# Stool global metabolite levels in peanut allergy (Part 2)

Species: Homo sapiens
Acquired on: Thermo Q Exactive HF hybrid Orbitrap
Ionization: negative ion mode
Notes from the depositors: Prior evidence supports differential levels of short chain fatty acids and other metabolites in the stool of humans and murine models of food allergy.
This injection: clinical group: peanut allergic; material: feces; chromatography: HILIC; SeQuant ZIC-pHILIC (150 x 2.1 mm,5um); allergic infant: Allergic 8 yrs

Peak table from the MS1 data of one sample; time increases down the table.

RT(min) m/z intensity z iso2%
5.86 214.0717 1.0e5 - -
5.86 318.1668 1.0e5 - -
5.86 111.2971 8.7e4 - -
5.86 110.7419 8.4e4 - -
5.86 114.0551 6.1e4 - -
5.86 525.2665 6.0e4 - -
5.86 103.9981 5.7e4 - -
5.86 169.0979 5.3e4 - -
5.86 243.1146 5.1e4 - -
5.86 116.0709 4.8e4 - -
5.88 254.0703 1.8e5 1 -
5.88 116.9337 6.2e4 - -
5.88 219.1307 5.3e4 - -
5.88 159.0656 5.1e4 - -
5.88 202.0911 4.7e4 - -
5.90 202.1079 2.4e5 1 -
5.90 160.0610 1.0e5 - -
5.90 363.1771 6.9e4 - -
5.90 123.9014 6.5e4 - -
5.90 74.9896 5.7e4 - -
5.90 217.1079 5.6e4 - -
5.90 188.1121 5.3e4 - -
5.90 105.0005 5.1e4 - -
5.90 249.0914 4.9e4 - -
5.90 146.0607 4.8e4 - -
5.90 200.0925 4.6e4 - -
5.90 209.0732 4.4e4 - -
5.92 206.0489 1.1e5 - -
5.92 226.0719 9.4e4 - -
5.92 114.5693 7.8e4 - -
5.92 129.0551 6.9e4 - -
5.92 228.0370 5.5e4 - -
5.92 113.5612 5.2e4 - -
5.95 114.9355 8.6e4 - -
5.95 171.1384 6.5e4 - -
5.95 269.1396 4.4e4 - -
5.97 178.0502 1.0e5 - -
5.97 101.0233 6.5e4 - -
5.97 267.6581 4.6e4 - -
6.00 152.0347 2.5e5 - -
